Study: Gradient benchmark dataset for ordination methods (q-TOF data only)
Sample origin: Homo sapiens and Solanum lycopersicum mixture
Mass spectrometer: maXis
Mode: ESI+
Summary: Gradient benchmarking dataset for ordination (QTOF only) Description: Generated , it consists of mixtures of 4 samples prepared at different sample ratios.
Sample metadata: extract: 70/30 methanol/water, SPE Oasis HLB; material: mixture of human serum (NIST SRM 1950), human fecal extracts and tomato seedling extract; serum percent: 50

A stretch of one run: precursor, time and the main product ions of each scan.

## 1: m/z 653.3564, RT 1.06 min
m/z (Th): 84.993 622.031
rel_int: 88 100

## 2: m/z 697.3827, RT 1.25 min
m/z (Th): 298.990 425.161 540.020 622.027 622.194 659.977 692.977
rel_int: 78 70 98 100 85 83 69

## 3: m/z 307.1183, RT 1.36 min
m/z (Th): 85.031 115.060 116.984 143.075 144.082 146.056 167.059 170.065 188.069 189.057 190.887 227.899 233.108 261.048 261.105 262.108 263.115 263.906
rel_int: 4 4 3 3 3 3 3 4 6 3 3 3 4 3 100 29 3 4

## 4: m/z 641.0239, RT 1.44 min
m/z (Th): 206.969 311.942 337.207 393.974 455.990 518.004 519.997 521.994 537.981 540.018 562.005 582.018 601.915 602.021 603.028 619.964 637.938 637.978
rel_int: 4 4 6 4 7 11 4 8 4 5 6 9 4 100 18 4 4 9

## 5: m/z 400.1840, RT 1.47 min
m/z (Th): 111.972 113.969 115.960 117.960 131.977 133.949 133.971 149.991 158.122 204.977 207.994 210.921 212.920 221.110 222.110 223.113 244.937 245.928 247.123 247.935 265.943 269.077 272.939 277.965 285.955 292.918 298.954 331.960 339.223 352.206 353.965 373.964 376.940 391.988 393.660 393.969
rel_int: 3 4 19 3 4 3 43 4 4 5 4 3 4 100 7 3 4 6 18 9 5 5 3 4 4 4 3 5 6 11 3 7 3 4 3 8

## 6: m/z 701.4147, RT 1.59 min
m/z (Th): 133.971 406.348 622.028 623.024 644.018 698.364
rel_int: 19 19 20 40 100 23

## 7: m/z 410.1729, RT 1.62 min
m/z (Th): 145.053 150.058 178.963 218.069 243.088 254.079 255.076 256.097 259.085 267.088 272.094 273.093 284.090 285.099 339.221 340.220 357.240 374.146 392.148 393.154
rel_int: 10 11 15 15 11 24 10 12 16 12 25 18 21 44 38 16 14 30 100 29

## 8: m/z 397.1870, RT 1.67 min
m/z (Th): 91.055 92.049 113.965 115.962 117.072 118.066 130.062 133.971 135.103 144.083 146.095 151.978 164.072 167.979 172.113 176.067 190.088 191.089 208.969 221.106 247.125 247.932 266.099 289.943 316.992 321.852 331.208 332.933 337.205 339.214 351.127 351.171 352.174 355.962 373.976 375.963
rel_int: 5 3 4 10 6 17 5 20 3 6 4 4 13 4 4 4 100 10 3 21 4 9 5 5 5 3 4 3 7 5 5 75 24 3 3 4

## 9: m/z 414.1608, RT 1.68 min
m/z (Th): 86.097 126.092 172.097 185.045 192.112 196.079 198.044 221.108 222.114 228.047 247.124 248.128 269.079 295.093 331.219 337.208 339.221 366.181 367.185 411.158 412.168
rel_int: 3 3 10 2 2 4 2 100 13 3 19 3 8 3 2 2 3 12 4 2 5

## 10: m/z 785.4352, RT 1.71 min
m/z (Th): 121.088 168.948 531.991 622.033
rel_int: 100 80 82 90

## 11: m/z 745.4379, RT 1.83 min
m/z (Th): 130.042 466.154 582.018 602.016 622.031 664.043 705.975 706.994
rel_int: 26 26 34 25 29 36 100 26

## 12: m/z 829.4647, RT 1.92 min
m/z (Th): 116.074 199.101 335.164 622.019 711.913
rel_int: 84 83 92 80 100

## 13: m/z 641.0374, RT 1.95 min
m/z (Th): 138.985 204.975 339.214 393.974 414.968 455.989 481.054 518.009 521.995 540.017 542.017 562.018 582.026 598.955 601.875 601.923 602.019 603.034 638.962
rel_int: 5 5 9 5 5 6 5 11 9 5 10 5 13 5 8 5 100 19 7

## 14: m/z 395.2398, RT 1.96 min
m/z (Th): 150.093 212.108 229.054 238.061 272.086 272.130 273.131 315.217 336.173 337.207 351.161
rel_int: 13 11 5 5 5 100 11 5 5 9 6

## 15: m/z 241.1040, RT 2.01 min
m/z (Th): 145.082 146.063 149.017 153.061 154.068 155.069 168.055 180.976 181.078 182.081 199.088 200.094 227.085
rel_int: 3 4 3 4 31 6 5 4 66 24 100 12 4

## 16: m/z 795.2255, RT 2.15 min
m/z (Th): 83.061 110.073 111.075 120.080 136.085 155.085 209.103 213.088 235.126 263.138 264.142 310.135 311.137 322.145 329.121 350.147 355.168 367.163 382.178 383.177 396.174 415.204 421.189 423.173 464.213 492.208 552.275 577.761 580.277 602.038 627.283 655.294 705.319 711.920 729.938 785.391
rel_int: 7 52 6 6 7 11 8 7 7 100 21 16 10 14 7 8 8 10 9 10 7 6 8 7 20 9 7 8 7 12 6 7 7 11 32 6

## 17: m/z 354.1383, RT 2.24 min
m/z (Th): 209.030 210.038 211.042 212.035 219.091 221.108 222.113 247.124 253.081 254.084 255.081 279.098 280.096
rel_int: 9 100 16 5 2 51 8 11 80 9 3 31 2

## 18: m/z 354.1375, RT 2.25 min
m/z (Th): 196.100 209.031 210.039 211.041 212.034 221.108 222.112 227.067 247.122 253.080 254.081 255.076 279.096 280.099
rel_int: 4 6 100 19 4 44 7 2 10 62 11 3 17 3

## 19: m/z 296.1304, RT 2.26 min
m/z (Th): 94.068 122.027 140.039 183.024 209.031 210.038 211.039 212.044 215.029 221.112 222.111 227.065 247.121 253.079 254.074 279.096
rel_int: 3 3 3 3 13 100 13 4 3 9 6 6 5 24 3 6

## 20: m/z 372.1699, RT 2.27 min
m/z (Th): 120.975 133.077 136.990 138.991 147.993 148.052 148.088 149.057 149.092 176.084 177.085 188.970 190.090 232.108 237.123 244.110 247.933 352.164 353.160 355.968 370.177
rel_int: 2 3 4 3 2 54 18 4 4 100 7 2 2 8 3 4 9 15 3 2 14

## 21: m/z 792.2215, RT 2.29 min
m/z (Th): 110.071 112.086 155.084 209.103 225.105 253.088 263.141 264.143 273.132 283.144 310.142 311.141 312.160 350.147 352.126 354.160 364.179 382.186 400.199 409.203 415.209 421.186 443.189 464.217 465.221 492.228 528.235 577.265 602.026 613.287 615.805 622.032 655.276 711.943 729.942 764.350
rel_int: 50 7 10 5 8 8 100 18 7 12 13 13 6 7 10 6 7 6 6 8 12 12 7 6 8 12 7 7 7 6 9 5 7 6 16 6

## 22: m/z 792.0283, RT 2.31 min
m/z (Th): 110.072 155.081 209.107 213.087 253.099 263.140 264.145 283.142 301.133 310.141 311.139 350.150 352.126 372.165 381.212 382.179 395.164 400.198 415.207 421.184 422.201 443.209 464.213 465.222 492.222 527.744 528.243 577.273 577.775 634.287 655.282 705.330 711.923 729.938 780.412 792.016
rel_int: 40 10 4 8 4 100 20 6 4 21 11 10 6 7 4 8 6 6 4 6 4 10 13 4 13 11 6 9 4 4 8 5 4 5 4 4

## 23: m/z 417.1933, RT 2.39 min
m/z (Th): 107.050 108.053 130.066 144.081 146.061 159.092 188.072 189.074 200.072 205.098 234.092 235.098 236.103 248.107 294.114 295.114 311.142
rel_int: 52 3 24 4 15 2 100 9 4 4 17 5 2 4 34 5 2

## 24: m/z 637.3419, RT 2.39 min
m/z (Th): 180.097 249.038 329.153 343.165 344.172 345.176 346.177 468.247 469.204 469.261 470.267 512.237 513.222 514.245 602.019
rel_int: 2 2 2 30 100 16 4 2 2 19 9 7 2 3 9

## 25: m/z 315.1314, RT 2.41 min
m/z (Th): 95.052 103.054 105.053 105.070 106.039 107.050 115.047 121.065 123.046 125.097 131.045 133.066 134.068 137.059 145.065 149.061 155.061 161.058 165.055 166.072 169.082 175.075 177.055 190.068 207.079 209.083 209.110 236.077 261.096 279.105 303.146
rel_int: 9 6 8 36 5 32 6 9 75 5 6 100 18 6 57 34 15 15 16 6 7 11 10 11 8 5 5 10 13 15 6

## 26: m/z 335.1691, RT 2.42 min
m/z (Th): 111.122 122.061 173.067 185.104 186.093 186.130 198.081 201.099 201.150 212.104 213.080 213.108 214.119 216.099 226.075 227.117 228.088 229.135 230.138 240.099 241.097 242.093 243.114 244.127 246.192 255.112 256.084 257.129 258.135 259.146 275.140 283.110 285.123 286.127 287.126 331.213
rel_int: 3 9 3 3 3 9 5 4 3 7 3 5 5 3 13 5 10 40 4 6 20 5 5 4 3 8 4 100 11 5 4 3 11 3 3 4

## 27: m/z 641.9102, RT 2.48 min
m/z (Th): 89.060 99.047 133.084 220.101 305.158 319.196 331.951 337.202 349.164 377.201 393.217 393.978 437.234 481.260 507.270 518.009 520.002 521.253 525.279 538.018 540.004 562.015 570.335 602.022 602.101 603.026 617.966 622.031 637.991 639.964
rel_int: 11 6 28 5 9 6 5 6 7 5 8 6 15 11 6 11 5 10 5 9 16 10 5 100 5 14 9 6 7 10

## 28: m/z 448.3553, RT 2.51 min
m/z (Th): 97.057 107.085 137.067 145.099 147.079 147.115 151.114 159.116 161.133 163.110 165.092 173.135 187.148 199.152 202.084 253.195 255.210 256.217 273.174 273.221 274.230 305.157 395.306 401.265 401.306 402.303 403.312 412.314 413.313 414.318 430.324 431.340
rel_int: 3 5 3 5 8 6 4 5 20 3 4 4 4 5 3 4 25 4 3 100 17 4 6 3 6 6 3 8 6 6 6 3

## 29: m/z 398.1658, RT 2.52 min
m/z (Th): 131.978 133.972 146.083 151.982 172.098 173.102 209.025 210.038 211.041 221.109 222.113 247.126 253.080 254.085 255.074 279.096 280.098
rel_int: 3 3 3 3 6 2 2 18 2 32 6 6 100 14 4 24 6

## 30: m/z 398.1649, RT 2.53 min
m/z (Th): 133.971 172.097 210.038 211.041 221.108 222.110 247.124 248.125 253.080 254.083 255.078 279.097 280.098
rel_int: 4 8 19 4 38 6 7 2 100 18 3 29 5

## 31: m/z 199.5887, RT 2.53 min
m/z (Th): 91.058 107.946 109.005 113.108 128.950 139.055 145.076 159.025 171.092 177.058 178.067 183.029 184.031 187.023 196.077 197.081
rel_int: 16 18 16 81 33 95 19 32 18 18 21 100 26 34 38 34

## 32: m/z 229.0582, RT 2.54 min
m/z (Th): 103.055 115.052 127.055 128.062 129.071 130.074 131.051 139.055 140.061 144.063 145.066 155.060 157.033 157.066 158.069 167.056 168.059 171.043 173.059 183.046 184.052 185.062 186.066 195.056 196.056 200.049 201.057
rel_int: 6 5 4 29 25 3 17 17 3 2 4 9 5 100 19 2 14 2 9 7 18 49 6 2 2 6 2

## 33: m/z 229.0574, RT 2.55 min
m/z (Th): 103.054 127.055 128.063 129.070 130.078 131.050 139.055 140.060 145.067 155.062 156.064 157.066 158.068 167.050 168.058 173.061 184.052 185.060 186.065 195.055 200.049
rel_int: 3 8 34 13 3 13 20 5 4 7 3 100 12 4 5 5 16 38 5 6 3

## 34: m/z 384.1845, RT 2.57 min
m/z (Th): 158.120 210.039 211.039 221.080 221.110 222.112 228.048 228.068 247.125 253.080 254.083 255.075 279.097 280.094 281.095 348.129
rel_int: 4 15 3 2 36 5 3 4 6 100 10 5 29 6 3 2

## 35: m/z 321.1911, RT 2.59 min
m/z (Th): 108.081 109.084 122.098 126.091 127.093 132.085 134.096 135.103 136.024 136.077 137.078 150.092 151.096 160.115 168.102 169.107 178.087 196.097 197.102 233.166 261.161 275.178 303.175
rel_int: 64 8 5 26 4 2 8 2 2 83 9 100 12 2 46 5 25 18 2 9 8 4 2

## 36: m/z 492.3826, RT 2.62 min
m/z (Th): 100.077 128.071 140.107 161.133 196.108 299.232 474.357 475.362 476.364
rel_int: 2 23 3 2 2 5 100 33 4

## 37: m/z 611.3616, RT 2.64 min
m/z (Th): 129.099 139.084 147.038 180.102 194.087 229.097 285.163 289.150 293.188 301.155 302.167 329.120 329.151 330.168 331.168 343.164 344.173 345.178 349.190 360.167 361.180 364.117 395.224 408.227 409.226 451.220 466.226 466.248 467.242 468.249 469.251 470.247 523.234 593.056 593.333 594.334
rel_int: 3 2 3 4 7 2 4 5 4 12 4 2 8 2 4 26 44 16 2 2 2 2 2 3 2 2 2 3 4 100 27 5 2 2 45 19

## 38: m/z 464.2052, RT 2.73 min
m/z (Th): 113.026 137.060 144.052 171.040 175.077 202.107 203.036 203.072 204.075 205.073 236.980 245.011 245.077 269.187 288.159 289.163 297.122 379.167
rel_int: 3 17 4 5 8 4 6 100 19 5 3 4 3 3 83 19 4 3

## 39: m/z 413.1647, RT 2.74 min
m/z (Th): 107.051 170.060 248.108 249.109 261.102 262.103 283.151 294.114 303.134 307.106 337.200 340.135 366.145 367.144 368.147 369.154
rel_int: 16 6 5 5 15 4 4 5 5 4 5 4 4 100 18 6

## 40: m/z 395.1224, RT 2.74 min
m/z (Th): 113.970 120.079 121.091 133.067 137.058 176.069 179.047 198.114 203.069 229.058 245.051 257.045 258.048 269.042 281.086 285.134 320.141 320.225 329.183 339.220 348.132 348.276 377.102
rel_int: 5 6 4 14 4 5 5 5 6 5 16 100 17 6 4 4 5 7 5 7 4 5 15
